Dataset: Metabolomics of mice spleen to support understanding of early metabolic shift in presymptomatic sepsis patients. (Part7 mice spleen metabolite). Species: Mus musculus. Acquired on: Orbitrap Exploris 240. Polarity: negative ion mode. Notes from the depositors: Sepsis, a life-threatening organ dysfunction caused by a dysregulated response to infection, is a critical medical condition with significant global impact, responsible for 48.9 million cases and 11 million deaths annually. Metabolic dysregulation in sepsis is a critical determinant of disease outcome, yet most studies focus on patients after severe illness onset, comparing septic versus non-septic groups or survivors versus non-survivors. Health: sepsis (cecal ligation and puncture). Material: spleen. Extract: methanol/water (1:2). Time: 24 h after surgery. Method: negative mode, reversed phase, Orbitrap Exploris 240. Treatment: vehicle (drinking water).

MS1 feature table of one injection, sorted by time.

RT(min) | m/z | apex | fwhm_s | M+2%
7.74 | 299.043 | 6.8e4 | 4 | -
7.75 | 281.027 | 1.7e5 | 3 | -
7.76 | 416.207 | 9.9e4 | 3 | -
7.76 | 348.220 | 7.6e4 | 3 | -
7.76 | 133.907 | 6.7e4 | 12 | -
7.77 | 426.968 | 1.1e5 | 3 | -
7.79 | 253.145 | 1.4e5 | 3 | -
7.79 | 459.980 | 1.4e5 | 3 | -
7.79 | 351.218 | 7.0e4 | 3 | -
7.81 | 193.087 | 1.2e5 | 3 | -
7.81 | 686.752 | 8.7e4 | 75 | -
7.82 | 427.990 | 7.0e4 | 3 | -
7.84 | 396.960 | 3.2e5 | 3 | -
7.84 | 381.987 | 2.1e5 | 3 | -
7.84 | 451.970 | 1.2e5 | 3 | -
7.84 | 363.925 | 9.1e4 | 3 | -
7.84 | 370.003 | 8.2e4 | 3 | -
7.84 | 371.958 | 8.1e4 | 3 | -
7.86 | 383.244 | 7.2e4 | 5 | -
7.87 | 101.941 | 2.2e5 | 21 | -
7.87 | 229.145 | 1.3e5 | 3 | -
7.87 | 462.878 | 1.1e5 | 39 | -
7.87 | 315.229 | 8.5e4 | 3 | -
7.88 | 542.822 | 8.5e4 | 80 | -
7.88 | 411.881 | 7.5e4 | 22 | -
7.90 | 608.809 | 1.2e5 | 77 | -
7.91 | 488.238 | 4.5e5 | 3 | -
7.91 | 420.251 | 1.5e5 | 3 | -
7.92 | 473.836 | 7.6e4 | 71 | -
7.97 | 223.134 | 9.5e4 | 3 | -
7.98 | 428.070 | 2.0e5 | 3 | -
7.98 | 438.098 | 1.8e5 | 3 | -
7.98 | 407.169 | 1.1e5 | 3 | -
7.98 | 239.067 | 1.1e5 | 3 | -
7.98 | 418.041 | 7.7e4 | 3 | -
7.99 | 180.067 | 7.4e4 | 3 | -
8.02 | 239.129 | 3.2e5 | 3 | -
8.02 | 195.139 | 8.6e4 | 3 | -
8.03 | 331.249 | 3.0e5 | 3 | -
8.03 | 618.764 | 1.9e5 | 77 | -
8.04 | 473.996 | 8.3e4 | 7 | -
8.05 | 243.160 | 1.7e5 | 3 | -
8.05 | 419.959 | 9.8e4 | 3 | -
8.05 | 194.082 | 7.7e4 | 3 | -
8.09 | 828.081 | 7.4e4 | 3 | -
8.10 | 682.150 | 2.9e5 | 4 | -
8.10 | 658.173 | 1.9e5 | 3 | -
8.10 | 646.189 | 1.7e5 | 4 | -
8.10 | 435.206 | 1.6e5 | 3 | -
8.10 | 760.093 | 1.4e5 | 3 | -
8.10 | 750.138 | 1.3e5 | 3 | -
8.10 | 421.227 | 1.2e5 | 5 | -
8.10 | 73.353 | 1.2e5 | 3 | -
8.10 | 728.156 | 1.2e5 | 3 | -
8.10 | 601.324 | 1.1e5 | 3 | -
8.10 | 805.090 | 8.1e4 | 3 | -
8.10 | 746.114 | 8.0e4 | 3 | -
8.10 | 814.101 | 6.8e4 | 3 | -
8.12 | 390.044 | 2.6e5 | 3 | -
8.12 | 380.015 | 1.9e5 | 3 | -
8.12 | 344.038 | 1.3e5 | 3 | -
8.12 | 334.010 | 1.3e5 | 3 | -
8.12 | 346.054 | 9.2e4 | 4 | -
8.12 | 362.049 | 7.6e4 | 3 | -
8.12 | 336.026 | 7.0e4 | 3 | -
8.12 | 102.934 | 6.8e4 | 10 | -
8.13 | 227.165 | 1.3e5 | 3 | -
8.14 | 411.305 | 9.3e4 | 3 | -
8.16 | 378.918 | 9.9e4 | 42 | -
8.16 | 219.951 | 8.7e4 | 35 | -
8.18 | 144.923 | 5.7e5 | 74 | -
8.18 | 293.885 | 9.0e4 | 41 | -
8.18 | 102.934 | 7.1e4 | 13 | -
8.21 | 394.890 | 4.6e5 | 87 | -
8.24 | 194.082 | 3.6e5 | 3 | -
8.27 | 540.822 | 2.2e5 | 76 | -
8.27 | 223.901 | 8.1e4 | 24 | -
8.28 | 470.979 | 1.9e5 | 3 | -
8.28 | 316.948 | 1.1e5 | 82 | -
8.28 | 456.006 | 1.1e5 | 3 | -
8.28 | 525.989 | 9.6e4 | 3 | -
8.29 | 676.797 | 8.9e4 | 41 | -
8.30 | 205.014 | 7.2e4 | 46 | -
8.33 | 220.896 | 9.3e4 | 58 | -
8.35 | 137.899 | 6.4e5 | 59 | -
8.35 | 238.875 | 3.2e5 | 41 | -
8.35 | 123.878 | 9.0e4 | 57 | -
8.35 | 121.905 | 7.1e4 | 6 | -
8.37 | 326.830 | 3.1e5 | 72 | -
8.37 | 102.934 | 8.2e4 | 6 | -
8.37 | 670.780 | 7.7e4 | 41 | -
8.38 | 371.901 | 8.3e4 | 79 | -
8.39 | 228.846 | 1.4e5 | 39 | -
8.39 | 223.901 | 8.4e4 | 15 | -
8.40 | 340.854 | 9.2e4 | 74 | -
8.41 | 343.260 | 2.7e5 | 3 | -
8.43 | 396.891 | 9.0e4 | 79 | -
8.44 | 328.213 | 2.1e5 | 3 | -
8.44 | 316.875 | 8.0e4 | 95 | -
8.46 | 216.864 | 7.6e4 | 40 | -
8.47 | 521.774 | 1.1e5 | 76 | -
8.47 | 299.234 | 9.8e4 | 3 | -
8.47 | 229.874 | 9.1e4 | 58 | -
8.47 | 384.861 | 8.6e4 | 95 | -
8.48 | 239.067 | 4.2e5 | 3 | -
8.48 | 219.950 | 7.1e4 | 25 | -
8.48 | 470.838 | 7.0e4 | 79 | -
8.49 | 102.934 | 8.7e4 | 10 | -
8.50 | 114.918 | 9.3e4 | 57 | -
8.50 | 387.287 | 6.8e4 | 3 | -
8.51 | 234.924 | 4.2e5 | 58 | -
8.51 | 207.837 | 2.8e5 | 40 | -
8.51 | 142.914 | 2.6e5 | 41 | -
8.51 | 205.840 | 2.5e5 | 41 | -
8.51 | 157.899 | 2.1e5 | 41 | -
8.51 | 119.908 | 1.8e5 | 68 | -
8.51 | 214.867 | 1.3e5 | 39 | -
8.51 | 236.929 | 1.2e5 | 58 | -
8.51 | 161.850 | 1.2e5 | 38 | -
8.53 | 333.135 | 2.3e5 | 3 | -
8.53 | 350.125 | 1.6e5 | 3 | -
8.53 | 401.123 | 1.3e5 | 3 | -
8.53 | 462.805 | 9.6e4 | 100 | -
8.53 | 233.861 | 8.3e4 | 49 | -
8.53 | 517.968 | 7.5e4 | 3 | -
8.53 | 180.906 | 7.1e4 | 41 | -
8.54 | 183.848 | 1.9e5 | 42 | -
8.54 | 185.845 | 1.4e5 | 42 | -
8.55 | 247.902 | 8.3e4 | 39 | -
8.56 | 226.900 | 8.3e4 | 34 | -
8.57 | 148.879 | 3.5e5 | 41 | -
8.58 | 163.847 | 1.1e5 | 39 | -
8.58 | 223.901 | 1.0e5 | 11 | -
8.58 | 122.894 | 8.0e4 | 45 | -
8.58 | 190.888 | 8.0e4 | 53 | -
8.58 | 433.128 | 6.9e4 | 7 | -
8.59 | 365.140 | 1.7e5 | 5 | -
8.60 | 227.894 | 5.9e5 | 58 | -
8.60 | 201.889 | 3.6e5 | 51 | -
8.60 | 133.907 | 1.4e5 | 45 | -
8.60 | 150.877 | 1.2e5 | 41 | -
8.60 | 238.937 | 1.0e5 | 58 | -
8.60 | 281.903 | 6.5e4 | 43 | -
8.61 | 167.928 | 5.7e5 | 62 | -
8.61 | 192.993 | 3.7e5 | 58 | -
8.61 | 169.925 | 2.1e5 | 61 | -
8.61 | 91.912 | 1.2e5 | 57 | -
8.61 | 440.886 | 7.5e4 | 64 | -
8.62 | 240.872 | 1.1e5 | 41 | -
8.62 | 213.873 | 7.7e4 | 40 | -
8.65 | 349.836 | 2.0e5 | 61 | -
8.65 | 129.867 | 1.4e5 | 51 | -
8.65 | 223.901 | 9.5e4 | 10 | -
8.65 | 102.934 | 7.4e4 | 10 | -
8.66 | 158.908 | 1.9e5 | 58 | -
8.66 | 456.861 | 1.5e5 | 62 | -
8.66 | 592.837 | 7.5e4 | 42 | -
8.68 | 253.919 | 1.5e5 | 70 | -
8.68 | 230.843 | 1.0e5 | 40 | -
8.68 | 245.887 | 6.9e4 | 55 | -
8.69 | 226.892 | 1.7e5 | 40 | -
8.69 | 297.827 | 6.5e4 | 51 | -
8.70 | 313.239 | 2.5e5 | 3 | -
8.70 | 458.161 | 8.1e4 | 3 | -
8.70 | 448.132 | 7.4e4 | 3 | -
8.71 | 176.909 | 1.5e5 | 58 | -
8.72 | 123.902 | 1.9e5 | 58 | -
8.72 | 279.906 | 1.7e5 | 42 | -
8.72 | 303.913 | 1.2e5 | 56 | -
8.73 | 209.834 | 9.1e4 | 40 | -
8.74 | 213.915 | 3.5e5 | 58 | -
8.74 | 219.863 | 1.3e5 | 49 | -
8.74 | 252.916 | 1.3e5 | 50 | -
8.74 | 792.690 | 8.4e4 | 61 | -
8.75 | 224.896 | 4.4e5 | 41 | -
8.75 | 243.890 | 1.8e5 | 62 | -
8.75 | 159.897 | 1.1e5 | 40 | -
8.77 | 248.904 | 2.6e5 | 59 | -
8.77 | 203.886 | 2.3e5 | 58 | -
8.77 | 289.934 | 1.9e5 | 57 | -
8.77 | 242.887 | 6.9e4 | 47 | -
8.78 | 219.951 | 9.6e4 | 29 | -
8.79 | 92.920 | 9.7e4 | 10 | -
8.80 | 299.919 | 6.3e5 | 8 | -
8.80 | 554.196 | 9.0e4 | 4 | -
8.80 | 185.947 | 7.5e4 | 9 | -
8.81 | 102.949 | 4.4e5 | 139 | -
8.81 | 540.234 | 4.1e5 | 3 | 15
8.81 | 541.264 | 2.7e5 | 4 | 47
8.81 | 410.299 | 2.3e5 | 3 | -
8.81 | 609.251 | 1.8e5 | 5 | -
8.81 | 527.275 | 1.8e5 | 5 | -
8.81 | 559.176 | 1.8e5 | 5 | -
8.81 | 725.149 | 1.8e5 | 4 | 28
8.81 | 539.173 | 1.6e5 | 3 | -
8.81 | 647.206 | 1.6e5 | 4 | -
8.81 | 390.906 | 1.5e5 | 6 | -
8.81 | 555.195 | 1.2e5 | 3 | -
8.81 | 469.264 | 1.1e5 | 5 | -
8.81 | 376.891 | 1.1e5 | 6 | -
